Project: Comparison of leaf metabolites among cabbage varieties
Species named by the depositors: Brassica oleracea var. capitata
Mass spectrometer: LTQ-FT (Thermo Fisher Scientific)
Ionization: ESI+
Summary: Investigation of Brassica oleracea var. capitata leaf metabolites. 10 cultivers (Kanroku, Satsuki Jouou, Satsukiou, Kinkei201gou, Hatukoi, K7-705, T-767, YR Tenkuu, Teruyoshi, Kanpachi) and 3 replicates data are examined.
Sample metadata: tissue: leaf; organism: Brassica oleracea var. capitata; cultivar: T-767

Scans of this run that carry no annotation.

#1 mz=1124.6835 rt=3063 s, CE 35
1106.6599 255
1105.7186 170
1096.7390 37
1095.6144 33
1067.6108 23
1066.6536 999
1065.7061 699
1038.6639 40
1037.7422 29
995.5918 61
994.5697 62
864.4661 24
863.5541 26

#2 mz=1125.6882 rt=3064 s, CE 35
1107.6868 267
1106.6715 238
1097.7079 43
1096.7291 40
1067.6581 999
1066.7549 872
1066.1428 226
1039.6572 41
1038.7568 34
996.6211 62
995.6610 66
864.5636 24

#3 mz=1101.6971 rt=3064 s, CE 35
1083.5833 258
1073.4839 43
1043.4214 160
988.4755 58
970.5306 60
892.3409 84
891.4822 152
665.2300 999
647.2031 270
607.2770 95
504.3811 54
486.3244 82
485.2614 206
339.0875 50

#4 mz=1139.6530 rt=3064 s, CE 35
1121.5659 394
1111.5077 28
1082.6698 22
1081.5933 999
1053.6653 31
1010.4746 37

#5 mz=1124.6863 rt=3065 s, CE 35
1106.6721 236
1105.6538 225
1096.7617 33
1095.6863 37
1066.6373 959
1065.6987 999
1038.6670 39
1037.6166 35
995.7241 65
994.6302 72
898.6139 24
863.5054 31

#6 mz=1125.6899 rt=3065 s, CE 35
1107.6787 270
1106.7310 110
1097.6591 37
1067.6948 999
1066.8734 504
1066.1248 102
1039.6582 42
1038.6296 35
996.6412 59
995.6831 57
864.5616 21

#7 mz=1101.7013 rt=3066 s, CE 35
1083.7063 355
1043.4119 165
970.3782 72
892.4183 71
891.3424 107
745.3833 57
665.3264 999
647.4377 336
607.3142 114
536.3733 47
504.2340 46
486.3347 97
485.2997 175
391.3922 45

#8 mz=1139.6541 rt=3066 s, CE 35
1121.6116 375
1111.6956 31
1081.5500 999
1053.5770 27
1010.7495 39

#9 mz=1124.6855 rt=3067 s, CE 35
1106.6184 240
1105.5941 65
1096.7551 46
1067.6489 24
1066.6360 999
1065.7622 380
1038.6548 33
995.6539 95
994.5242 25
864.4877 24
863.5770 21

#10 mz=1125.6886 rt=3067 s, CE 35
1107.5876 321
1106.5386 104
1097.6025 40
1096.6487 22
1067.6703 999
1066.8203 668
1065.8966 64
1039.6924 43
1038.8716 23
996.5797 80
995.5664 55
865.4719 22

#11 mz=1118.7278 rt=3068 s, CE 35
1091.9904 999
1089.7949 350
1048.6282 354
1008.1881 363
962.4319 757
892.9841 346
877.4663 159
832.5087 222
784.7471 234
782.9238 137
754.3486 117
719.5898 264
652.4702 146
613.9941 169

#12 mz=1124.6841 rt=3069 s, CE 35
1106.5989 252
1105.6189 174
1096.6367 35
1095.6089 28
1066.6229 999
1065.6147 796
1038.5878 39
1037.6282 28
995.6074 71
994.5952 68
863.5509 22

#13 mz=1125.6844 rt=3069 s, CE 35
1107.6587 221
1106.6283 286
1097.5615 30
1096.5826 38
1067.6499 700
1066.7821 999
1066.0692 195
1039.5591 35
1038.5403 32
996.5720 58
995.7164 58
995.0398 27

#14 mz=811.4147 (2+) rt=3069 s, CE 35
1221.5477 56
1165.5740 124
1164.5239 124
1065.4459 60
801.7489 47
794.0286 54
788.9331 49
788.1441 158
737.4488 186
736.6072 999
722.6663 115
680.5048 303
679.8099 216
666.0979 124

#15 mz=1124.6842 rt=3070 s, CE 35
1106.6102 259
1105.6682 223
1096.6707 39
1095.6066 30
1066.6160 974
1065.7031 999
1038.6357 37
1037.6785 33
995.6464 71
994.5940 69
898.4609 23
864.5929 24
863.5415 21

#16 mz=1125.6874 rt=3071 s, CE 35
1107.6599 241
1106.6158 271
1097.6024 44
1096.5883 37
1067.6443 906
1066.6631 999
1065.9694 177
1039.6365 45
1038.6610 34
996.6591 52
995.6145 80
899.4961 23
864.5256 24

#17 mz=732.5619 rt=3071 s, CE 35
715.4561 69
714.6229 83
698.7634 38
658.6389 44
611.1579 70
571.3973 49
570.4679 999
567.1271 36
552.6386 67
520.6133 54
492.6013 36
458.8352 43
454.2185 52
453.3026 57

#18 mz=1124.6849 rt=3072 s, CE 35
1106.6494 241
1105.7820 96
1096.6584 38
1067.6638 21
1066.6528 999
1065.7108 433
1062.6432 20
1038.6285 41
995.6946 67
994.6311 35
899.5713 20

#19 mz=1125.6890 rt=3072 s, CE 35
1107.6450 310
1106.6282 270
1097.7136 49
1096.6567 38
1067.6660 889
1066.7815 999
1066.0471 249
1062.6447 22
1039.6075 36
1038.5635 30
996.6592 77
995.6257 71
865.5901 25

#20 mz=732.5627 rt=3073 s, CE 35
715.3381 41
714.2776 120
704.2182 29
675.5881 26
667.2510 30
658.2900 41
596.4450 28
591.4783 26
575.9301 26
570.3624 999
567.2939 34
553.4650 34
552.5413 77
453.4600 34

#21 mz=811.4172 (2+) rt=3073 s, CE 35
1222.5403 100
1221.5254 67
1165.5643 236
1164.4407 149
1066.5234 83
793.6426 132
788.6247 180
787.9935 61
737.0281 999
736.3992 389
722.7307 204
680.9584 148
680.1813 614
666.1734 144

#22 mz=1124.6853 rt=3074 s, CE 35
1106.6412 228
1105.7933 92
1096.5974 43
1066.6379 999
1065.6268 360
1038.6541 29
995.5676 69
994.4993 31

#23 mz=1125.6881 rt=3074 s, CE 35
1107.6757 259
1106.6553 249
1097.6396 33
1096.6592 29
1067.6514 887
1066.5608 999
1039.6764 30
1038.5883 30
996.6016 55
995.5996 57

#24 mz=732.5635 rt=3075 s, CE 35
714.4876 64
570.3986 999
552.5110 106
519.8791 23

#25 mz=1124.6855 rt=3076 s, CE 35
1106.6680 271
1105.6401 190
1096.5811 39
1095.6350 32
1066.6494 999
1065.6453 900
1038.6367 37
1037.6384 39
995.6749 68
994.5645 73
899.4929 21
898.5480 21
864.5333 21
863.4431 25

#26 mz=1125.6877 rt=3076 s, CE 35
1107.6138 184
1106.5906 235
1097.6327 26
1096.5730 36
1067.6313 729
1066.6360 999
1065.8848 126
1039.6823 26
1038.6786 38
996.7213 46
995.6942 70
994.9449 23
864.5444 21

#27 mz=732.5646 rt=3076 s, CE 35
716.7117 24
714.3719 55
611.1816 22
587.8423 24
570.3839 999
552.4816 91

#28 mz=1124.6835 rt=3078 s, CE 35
1106.6992 247
1105.8271 162
1096.6002 43
1095.7410 21
1066.6565 999
1065.7175 574
1038.7280 42
995.6707 77
994.5262 45

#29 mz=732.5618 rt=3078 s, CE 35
714.4752 45
611.2432 21
570.3281 999
552.4051 91

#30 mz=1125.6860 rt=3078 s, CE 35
1107.6699 157
1106.5908 209
1097.6720 21
1096.6573 40
1067.6223 618
1066.6182 999
1039.6006 27
1038.6702 28
996.7306 42
995.6500 62
864.5431 21

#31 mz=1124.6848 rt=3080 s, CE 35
1106.6375 264
1105.7616 77
1096.6741 34
1067.5710 28
1066.6177 999
1065.7731 346
1038.7332 27
995.5914 63
994.6257 29
864.5479 21

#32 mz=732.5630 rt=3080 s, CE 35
570.4077 999
552.4819 148

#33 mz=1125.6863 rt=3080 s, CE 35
1107.6626 273
1106.7422 151
1097.6594 41
1067.6876 999
1066.8071 679
1066.0618 103
1039.6394 39
1038.7808 24
996.7021 76
995.6211 45

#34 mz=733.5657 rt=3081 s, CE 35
716.5671 114
715.4346 114
697.6049 54
621.4433 61
612.0838 101
571.4454 999
570.3702 96
553.4327 70
552.1740 88
520.7548 72
481.2802 63
407.3251 55
378.3553 57
309.6996 48

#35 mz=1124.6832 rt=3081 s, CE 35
1106.6583 205
1105.7119 145
1096.5012 33
1095.5137 22
1066.6248 999
1065.6147 566
1062.6372 26
1038.6819 41
995.7013 58
994.6161 57
864.5337 24
863.5251 23

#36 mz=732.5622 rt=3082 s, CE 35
570.4989 999
552.4553 89

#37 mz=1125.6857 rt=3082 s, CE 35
1107.6594 230
1106.6641 242
1097.6340 28
1096.6953 37
1067.6707 798
1066.7671 999
1066.0642 204
1039.6135 32
1038.6309 36
996.6698 50
995.7966 77

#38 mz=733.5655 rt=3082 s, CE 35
715.7684 87
715.0679 43
697.1824 70
643.4639 65
636.2741 28
634.4724 28
621.3849 34
571.3064 999
570.2288 110
553.5203 98
535.0801 49
521.4813 36
478.3724 40
283.1096 33

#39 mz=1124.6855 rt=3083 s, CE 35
1106.6548 231
1105.6882 146
1096.6323 46
1095.6223 23
1066.6216 999
1065.6506 570
1038.6742 33
995.5571 66
994.5492 55
864.5350 21

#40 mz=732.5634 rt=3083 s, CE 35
714.4145 47
570.3691 999
552.4498 126

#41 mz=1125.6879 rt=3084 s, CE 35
1107.6660 255
1106.6653 170
1097.7009 33
1096.7812 32
1067.6088 999
1066.6472 718
1039.7172 33
1038.7120 29
996.6392 70
995.5144 53

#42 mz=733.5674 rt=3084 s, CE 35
716.1605 52
715.2261 50
688.6918 38
673.6986 50
671.4965 59
645.6241 82
612.1336 39
571.3997 999
570.1833 171
553.6900 69
553.0334 93
521.2050 46
503.5400 53
361.3544 53

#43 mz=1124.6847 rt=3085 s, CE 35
1106.6160 251
1105.5854 219
1096.6353 40
1095.6013 32
1067.7107 20
1066.6375 999
1065.6342 987
1038.6079 36
1037.6045 36
995.5996 70
994.5367 80
864.6011 23
863.4717 30

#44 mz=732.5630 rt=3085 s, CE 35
714.2609 37
570.3375 999
552.4165 100

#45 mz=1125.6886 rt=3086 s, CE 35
1107.6521 253
1106.6511 197
1097.6549 35
1096.6663 24
1067.6261 999
1066.6580 865
1039.6320 36
1038.7422 28
996.6677 54
995.6648 47
994.9558 20
864.5299 23

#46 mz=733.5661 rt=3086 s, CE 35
715.4299 96
662.7990 22
654.3228 49
645.2563 20
621.5477 27
612.4271 23
571.3755 999
570.4470 204
553.6797 91
521.4976 38
494.0628 29
332.0988 26

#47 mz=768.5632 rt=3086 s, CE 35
733.4371 128
670.2404 166
656.4096 327
655.3366 674
637.4366 86
589.4638 999
588.2180 100
571.4556 651
570.2771 84
560.1927 107
559.2938 92
541.3034 134
540.2894 274
337.3202 99

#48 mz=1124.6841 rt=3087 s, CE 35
1106.6152 266
1105.6541 183
1096.6884 37
1095.6776 30
1066.6545 999
1065.6851 777
1038.7124 37
1037.6968 24
995.6268 67
994.5530 68

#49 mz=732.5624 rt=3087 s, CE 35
570.3906 999
552.4703 90

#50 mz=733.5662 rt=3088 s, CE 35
715.4637 61
701.5860 23
625.7100 34
621.3380 34
571.5075 999
570.5663 329
553.5125 259
552.4156 26
551.5101 22
421.1528 25
389.2866 53

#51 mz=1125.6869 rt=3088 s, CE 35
1107.6517 316
1106.5681 94
1097.6370 44
1067.6549 999
1066.8689 639
1066.0131 74
1039.5935 47
1038.6010 21
996.6061 71
995.7245 35
900.6932 22

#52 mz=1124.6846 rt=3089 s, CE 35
1106.6238 253
1105.6377 165
1096.6909 29
1095.6207 23
1067.6155 21
1066.6445 999
1065.6821 734
1038.6538 42
1037.7303 33
995.6376 73
994.5398 65

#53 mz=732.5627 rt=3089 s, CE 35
714.4464 25
570.3123 999
552.4968 107

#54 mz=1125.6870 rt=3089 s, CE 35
1107.6378 204
1106.6595 231
1097.6982 29
1096.5392 28
1067.6345 779
1066.5946 999
1039.6879 29
1038.7004 21
996.5530 44
995.6113 70
864.4106 21

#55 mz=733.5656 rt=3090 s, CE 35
716.5710 46
715.3400 88
690.4786 26
659.0675 37
621.8561 31
612.3756 20
571.4065 999
570.6591 490
553.6469 127
521.2416 67

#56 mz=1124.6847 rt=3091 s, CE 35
1106.6455 270
1105.6636 93
1096.6609 41
1067.5142 25
1066.6244 999
1065.7339 522
1062.7546 21
1038.6605 45
1037.7783 21
995.7091 74
994.7421 51
864.5022 20

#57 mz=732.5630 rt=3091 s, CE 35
714.3962 22
570.3595 999
552.4637 84

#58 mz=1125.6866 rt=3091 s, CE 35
1107.6338 259
1106.5649 78
1097.6216 41
1067.6454 999
1066.6434 389
1066.0271 58
1039.6042 41
996.6559 66
995.6018 38

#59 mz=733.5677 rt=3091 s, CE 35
716.1868 68
715.2325 66
700.2220 25
653.5701 42
621.5488 27
579.4340 39
577.5789 28
573.9285 30
572.0136 35
571.2951 999
570.3547 144
553.6176 88
357.7873 25
351.3876 44

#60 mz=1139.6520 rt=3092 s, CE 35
1121.5686 375
1111.7123 26
1082.6917 23
1081.5740 999
1053.5813 25
1010.5693 47

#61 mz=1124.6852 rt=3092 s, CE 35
1106.6282 239
1105.6415 201
1096.7015 37
1095.6271 33
1066.6309 968
1065.6849 999
1038.6248 38
1037.6166 27
995.7191 66
994.5519 82
863.4434 31

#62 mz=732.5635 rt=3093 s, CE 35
570.3234 999
552.4295 99

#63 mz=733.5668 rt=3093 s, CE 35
716.6675 20
715.3647 102
699.0724 28
689.9059 35
672.5073 21
620.5372 30
571.4683 999
570.5583 326
553.4084 29
535.2323 40
463.2665 35

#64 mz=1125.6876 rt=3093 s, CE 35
1107.6511 278
1106.6050 181
1097.7107 43
1096.6523 29
1067.6289 999
1066.5972 806
1039.6267 42
1038.5802 26
996.5787 58
995.6113 56

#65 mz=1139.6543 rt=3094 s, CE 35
1121.5802 378
1111.6683 29
1082.5117 30
1081.5752 999
1053.6676 24
1010.5266 41

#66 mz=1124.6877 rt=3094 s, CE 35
1106.6675 261
1105.6672 103
1096.6649 35
1095.6238 21
1067.6510 20
1066.6360 999
1065.6256 518
1038.6305 34
995.5413 82
994.5704 43

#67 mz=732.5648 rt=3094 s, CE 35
570.4177 999
552.5557 82

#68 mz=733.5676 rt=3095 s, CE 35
715.5074 62
697.5354 44
654.3480 22
645.3469 20
621.5731 28
617.0424 20
612.1643 27
571.3357 999
570.3851 178
553.2188 99
535.5352 21
435.2150 22

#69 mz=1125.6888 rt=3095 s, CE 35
1107.6617 248
1106.6743 234
1097.6775 35
1096.7212 37
1067.6564 954
1066.6152 999
1039.7991 28
1038.7324 36
996.6115 58
995.5867 57
864.4413 22

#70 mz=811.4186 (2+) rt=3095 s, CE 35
1222.5835 52
1221.6276 54
1165.5416 94
1164.5081 146
1065.4961 59
793.6227 55
788.4932 148
737.4695 214
736.6566 999
722.6763 111
680.8510 108
680.1311 403
666.5807 122
665.8370 53

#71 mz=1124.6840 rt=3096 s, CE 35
1106.6094 268
1105.6179 153
1096.7576 30
1095.6334 29
1067.5125 25
1066.5952 999
1065.5964 732
1038.6797 30
1037.6255 30
995.6412 57
994.6411 49
863.5576 21

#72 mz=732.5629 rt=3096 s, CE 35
714.3237 24
570.3250 999
552.5544 56

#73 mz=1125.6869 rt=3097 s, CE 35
1107.6857 261
1106.6445 256
1097.6804 38
1096.6254 38
1067.6108 999
1066.6570 977
1065.9531 150
1062.6912 20
1039.7040 40
1038.6558 29
996.5969 65
995.6348 61
864.5089 24

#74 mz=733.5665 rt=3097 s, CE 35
715.6155 129
701.3745 48
677.7435 38
638.4466 33
621.6335 80
596.9505 57
595.3679 51
591.0151 35
571.3582 999
570.6951 194
553.5319 26
534.3223 53
507.9869 54
503.5351 34

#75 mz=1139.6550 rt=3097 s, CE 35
1121.5387 382
1111.5107 22
1081.5151 999
1053.6146 31
1010.5667 38

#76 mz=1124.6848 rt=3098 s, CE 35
1106.6217 250
1105.6550 177
1096.6936 38
1095.5698 31
1067.6768 30
1066.6453 999
1065.6373 751
1038.6305 44
1037.6484 20
995.5955 74
994.5200 55
863.4274 20

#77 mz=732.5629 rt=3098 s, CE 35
570.3358 999
552.4892 117

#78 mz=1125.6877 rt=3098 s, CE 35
1107.6772 231
1106.5985 241
1097.6537 33
1096.6772 34
1067.6273 844
1066.5896 999
1039.5248 31
1038.5682 38
996.6462 55
995.6128 58
864.5884 20

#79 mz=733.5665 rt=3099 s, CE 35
716.0497 75
645.3017 31
640.3897 47
621.3911 41
615.2488 52
576.4040 47
571.5190 999
570.5499 204
553.4196 73
535.5186 29
521.4244 42
489.2421 28
463.2460 35
347.1655 32

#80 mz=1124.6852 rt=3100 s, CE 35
1106.6355 248
1105.6564 173
1096.5868 29
1095.6312 29
1067.5142 20
1066.5953 999
1065.6365 667
1038.6418 41
995.6274 64
994.5516 49
864.4878 23

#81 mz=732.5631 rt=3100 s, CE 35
570.4606 999
552.5878 97
551.9608 32

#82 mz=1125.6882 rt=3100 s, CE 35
1107.6592 242
1106.5952 120
1097.7273 34
1096.6989 22
1067.5876 999
1066.5123 636
1039.6809 38
996.5874 69
995.4791 59
865.5812 21

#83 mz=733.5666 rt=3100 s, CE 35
715.9202 38
689.5336 28
679.3856 29
677.6005 21
669.3323 40
621.4177 77
612.2245 53
571.4716 999
570.2816 152
553.6453 173
552.6996 90
390.7457 28
373.1747 21

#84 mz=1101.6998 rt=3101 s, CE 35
1083.5498 506
1073.4088 63
1043.5260 113
970.4976 83
892.4623 51
891.6077 75
875.4531 51
778.4554 54
665.3700 999
647.2997 352
607.3400 82
486.2857 66
485.2651 334
339.3083 106

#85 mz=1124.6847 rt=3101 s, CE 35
1106.6445 254
1105.6567 237
1096.6245 40
1095.5801 38
1067.5609 27
1066.6042 999
1065.6150 959
1038.6239 42
1037.5536 31
995.6206 81
994.6040 78
864.5645 22

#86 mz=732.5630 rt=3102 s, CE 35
714.4213 24
570.4467 999
552.5137 116

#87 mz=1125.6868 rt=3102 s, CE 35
1107.6144 242
1106.5737 211
1097.6736 37
1096.4939 38
1067.6183 940
1066.5728 999
1039.5872 43
1038.6615 30
996.6677 46
995.7502 78
865.5120 21

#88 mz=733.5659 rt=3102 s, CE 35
715.6458 211
705.5762 57
623.5583 77
621.4330 55
612.3798 77
598.9545 55
571.5161 999
570.2972 120
552.9117 94
516.5483 51
493.1161 114
454.1971 62
453.3134 45
425.4030 61

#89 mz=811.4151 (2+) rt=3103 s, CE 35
1222.6067 59
1165.5754 173
1164.5660 139
1066.5698 61
788.9550 108
788.1569 205
737.4731 307
736.7070 999
727.7676 63
723.0691 111
722.3896 67
680.5130 435
679.8689 202
666.1247 140

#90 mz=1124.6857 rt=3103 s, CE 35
1106.6409 251
1105.6682 115
1096.7507 32
1066.6282 999
1065.6482 455
1038.6613 36
995.5715 63
994.5446 44
863.7003 21

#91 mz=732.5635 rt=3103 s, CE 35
570.4485 999
569.7377 90
552.4577 156
